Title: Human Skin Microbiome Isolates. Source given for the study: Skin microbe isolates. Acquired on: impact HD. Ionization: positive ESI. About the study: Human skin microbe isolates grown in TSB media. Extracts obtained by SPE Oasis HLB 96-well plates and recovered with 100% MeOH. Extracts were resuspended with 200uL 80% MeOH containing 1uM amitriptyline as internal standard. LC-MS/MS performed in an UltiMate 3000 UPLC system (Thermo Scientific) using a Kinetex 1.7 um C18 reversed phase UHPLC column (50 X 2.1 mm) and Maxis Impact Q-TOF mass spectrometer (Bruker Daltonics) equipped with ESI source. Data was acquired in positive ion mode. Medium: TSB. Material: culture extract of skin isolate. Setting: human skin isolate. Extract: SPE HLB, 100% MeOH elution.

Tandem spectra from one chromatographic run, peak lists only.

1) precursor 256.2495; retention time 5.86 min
strong (>30%): 256.249
medium (5-30%): 88.047 102.062 116.081
weak (<5%): 74.028 144.116

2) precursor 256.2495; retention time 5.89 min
strong (>30%): 256.249
medium (5-30%): 88.045 102.063 130.100
weak (<5%): 121.074

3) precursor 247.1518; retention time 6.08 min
strong (>30%): 124.062
medium (5-30%): 83.028 107.031 120.055 125.064 148.065 154.051 165.095 189.093
weak (<5%): 98.030 153.044

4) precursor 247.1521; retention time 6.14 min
strong (>30%): 124.061
medium (5-30%): 120.055 125.064 148.064 154.051 165.092
weak (<5%): 83.029 98.031 166.096

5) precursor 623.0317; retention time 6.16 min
strong (>30%): 477.985 540.004 558.015 623.032
medium (5-30%): 269.923 289.931 290.916 291.927 331.944 351.952 353.947 393.963 413.972 415.967 455.982 457.980 475.988 541.006
weak (<5%): 125.967 287.936 309.939 329.948 333.941 349.958 352.937 373.956 395.960 478.982 559.019

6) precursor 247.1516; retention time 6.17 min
strong (>30%): 124.061
medium (5-30%): 98.030 107.033 120.054 148.064 154.051
weak (<5%): 165.093

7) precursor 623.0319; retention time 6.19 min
strong (>30%): 477.985 540.005 558.015 623.032
medium (5-30%): 125.966 269.922 287.934 289.931 290.917 331.945 351.950 393.964 413.969 415.966 455.984 457.980 475.989 541.007
weak (<5%): 274.922 291.927 311.940 329.948 333.941 349.957 352.935 353.946 373.955 395.960 411.973 478.986 559.017

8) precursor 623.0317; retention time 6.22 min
strong (>30%): 477.985 540.003 558.016 623.032
medium (5-30%): 289.931 290.917 331.944 333.939 351.951 353.949 373.956 393.963 395.959 413.971 415.966 455.983 457.982 475.989 541.007
weak (<5%): 247.918 269.924 287.937 291.928 311.936 329.948 352.935 371.960 478.975

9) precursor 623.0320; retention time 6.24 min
strong (>30%): 477.985 540.003 558.015 623.031
medium (5-30%): 287.937 289.932 331.943 351.953 393.963 413.970 415.967 455.983 457.979 475.990 541.007
weak (<5%): 125.966 245.922 267.929 269.923 290.915 291.928 309.940 311.938 329.948 333.940 349.957 352.935 353.948 373.957 395.960 478.987 559.016

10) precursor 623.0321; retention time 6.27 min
strong (>30%): 477.986 540.004 558.016 623.031
medium (5-30%): 269.923 287.935 289.931 329.948 331.944 333.939 351.950 353.946 373.955 393.964 413.971 415.967 455.983 457.980 475.990 541.006
weak (<5%): 125.966 167.981 204.956 245.923 274.919 290.916 291.927 292.910 309.940 311.936 352.937 371.957 395.961 411.974 478.981 559.014

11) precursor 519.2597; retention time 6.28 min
strong (>30%): 519.259
medium (5-30%): 184.867
weak (<5%): 516.385 517.398

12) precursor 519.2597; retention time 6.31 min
strong (>30%): 519.256
weak (<5%): 80.917 184.870 219.122 516.368

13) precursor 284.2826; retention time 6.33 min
strong (>30%): 284.282
medium (5-30%): 83.055 88.046 102.066
weak (<5%): 83.020 100.045 107.058 135.091

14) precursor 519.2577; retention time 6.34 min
strong (>30%): 519.259
medium (5-30%): 184.868
weak (<5%): 517.370

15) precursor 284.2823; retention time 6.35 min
strong (>30%): 284.283
medium (5-30%): 83.055 93.041 95.058 102.064 116.080 135.092
weak (<5%): 69.036 86.029 109.074 111.093

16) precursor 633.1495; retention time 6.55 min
strong (>30%): 633.150
weak (<5%): 174.933 184.867 200.935 214.949 223.053 225.029 252.863 358.064 519.259 631.498

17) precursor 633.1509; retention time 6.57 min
strong (>30%): 633.149
weak (<5%): 64.945 225.030 281.042 284.997 286.995 301.046 329.232 330.234 346.781 355.062 356.063 357.060 359.021

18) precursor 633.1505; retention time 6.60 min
strong (>30%): 329.233 633.149
medium (5-30%): 330.235
weak (<5%): 73.016 123.016 184.869 200.933 284.801 284.997 299.051 300.051 301.043 356.056 357.061 361.021 631.424 631.474

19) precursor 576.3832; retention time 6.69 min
strong (>30%): 576.383
weak (<5%): 104.965 186.979 240.952 413.248 519.260 520.261 573.316 573.387 573.450 573.529 574.312 574.471

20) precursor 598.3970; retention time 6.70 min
strong (>30%): 598.396
medium (5-30%): 519.253
weak (<5%): 135.092 184.870 214.951 228.968 311.306 328.333 520.262 554.375 596.600

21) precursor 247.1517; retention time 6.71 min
strong (>30%): 124.062
medium (5-30%): 107.033 125.065 148.064 154.054 165.092
weak (<5%): 66.002 83.029 98.030 149.065

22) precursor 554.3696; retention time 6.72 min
strong (>30%): 554.371
medium (5-30%): 551.629
weak (<5%): 104.964 170.985 184.870 186.975 195.082 200.936 214.949 550.625 551.254 552.643

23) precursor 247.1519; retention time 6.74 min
strong (>30%): 124.061 148.064
medium (5-30%): 107.032 120.055 125.064 165.092
weak (<5%): 83.029 103.024 154.052

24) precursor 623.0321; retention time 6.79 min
strong (>30%): 477.985 540.004 558.014 623.032
medium (5-30%): 269.924 289.930 290.915 331.944 351.952 373.957 393.963 413.973 415.967 455.983 457.977 475.988 541.007
weak (<5%): 287.935 291.926 309.940 311.936 329.948 333.940 349.955 353.946 391.967 395.958 478.982

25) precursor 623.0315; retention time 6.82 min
strong (>30%): 477.986 540.004 558.015 623.032
medium (5-30%): 287.935 289.932 292.913 331.945 351.950 353.947 393.965 413.970 415.964 455.981 457.979 475.989 541.007
weak (<5%): 125.966 204.956 267.927 269.923 290.917 329.948 395.958

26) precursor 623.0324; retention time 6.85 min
strong (>30%): 477.985 540.004 623.032
medium (5-30%): 289.932 331.948 351.953 393.963 413.971 415.967 455.983 457.978 475.989 541.008 558.015
weak (<5%): 125.966 269.924 291.926 311.937 329.949 352.937

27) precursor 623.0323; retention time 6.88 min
strong (>30%): 477.986 540.004 558.015 623.032
medium (5-30%): 289.931 331.945 333.939 351.951 353.948 393.965 413.971 415.968 455.982 457.982 475.989 541.005
weak (<5%): 125.966 245.921 269.922 287.939 290.915 291.927 311.935 329.949 373.957 395.962 416.951 478.981

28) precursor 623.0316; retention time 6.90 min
strong (>30%): 477.983 540.004 558.015 623.031
medium (5-30%): 289.931 331.943 333.939 351.950 353.949 393.964 411.976 413.971 415.966 455.982 457.976 475.990 478.989 541.005
weak (<5%): 245.922 247.917 269.924 287.936 290.915 291.927 311.936 329.950 373.954 416.951 559.018 602.025

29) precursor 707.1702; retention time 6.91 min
strong (>30%): 707.171
weak (<5%): 90.946 184.873 223.044 225.023 285.007 299.044 301.051 355.064 356.060 357.060 358.062 359.013 361.015 495.263 551.325 552.336 607.386 608.395 663.450 664.471 704.293 705.363 705.509

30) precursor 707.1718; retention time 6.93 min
strong (>30%): 707.172
weak (<5%): 167.037 184.869 186.979 214.950 223.046 284.996 286.996 299.053 342.997 355.060 356.066 357.062 359.025 360.020 361.019 372.094 447.711 495.264 551.321 552.335 607.397 608.391 663.451 705.376 705.541

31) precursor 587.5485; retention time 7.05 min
strong (>30%): 587.548
medium (5-30%): 519.257 520.259
weak (<5%): 104.963 158.942 170.947 172.960 184.870 226.858 240.948 266.876 284.803 320.246 365.180 497.279 558.015 585.331 585.440

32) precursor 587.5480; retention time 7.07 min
strong (>30%): 587.548
medium (5-30%): 519.258 520.260
weak (<5%): 90.946 104.963 128.930 172.956 184.870 214.953 226.858 252.859 284.799 289.125 521.267 558.012 585.434 585.535

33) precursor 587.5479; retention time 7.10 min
strong (>30%): 587.548
medium (5-30%): 519.259 520.261
weak (<5%): 80.916 104.963 158.942 172.960 177.030 184.869 521.268 584.386 585.432

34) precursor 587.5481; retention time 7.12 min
strong (>30%): 587.547
medium (5-30%): 519.257 520.263
weak (<5%): 90.947 104.965 158.939 172.957 184.867 214.952 252.865 521.271 558.010 585.438 585.476 585.522

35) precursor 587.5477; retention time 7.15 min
strong (>30%): 587.548
medium (5-30%): 519.259 520.260
weak (<5%): 104.965 146.984 172.961 184.870 521.267 585.377 585.473 585.525

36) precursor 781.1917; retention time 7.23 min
strong (>30%): 781.192
medium (5-30%): 184.870 240.957 587.555
weak (<5%): 123.015 196.976 226.936 301.053 355.063 356.063 778.562 779.519

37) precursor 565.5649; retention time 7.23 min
strong (>30%): 282.268 310.300
medium (5-30%): 90.947 104.966 184.869 281.283 283.270 299.294 300.298 309.313 311.303 312.311 327.327 563.386
weak (<5%): 172.958 177.031 214.948 230.924 235.112 267.256 284.280 328.332 565.570

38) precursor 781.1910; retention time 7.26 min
strong (>30%): 781.190
weak (<5%): 116.118 122.072 132.961 184.871 240.950 285.000 301.049 355.059 356.060 357.063 373.090

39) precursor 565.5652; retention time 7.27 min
strong (>30%): 282.267 310.300 311.302
medium (5-30%): 172.959 184.868 281.282 283.270 299.291 309.318 327.326 328.331
weak (<5%): 90.946 104.963 158.943 186.977 200.933 240.950 266.877 267.254 284.266 302.849 312.310 563.272 565.562

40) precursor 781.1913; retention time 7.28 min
strong (>30%): 781.190
weak (<5%): 116.116 186.974 214.951 228.971 254.972 268.984 341.013 355.062 356.063 357.057 587.545 778.531 779.570
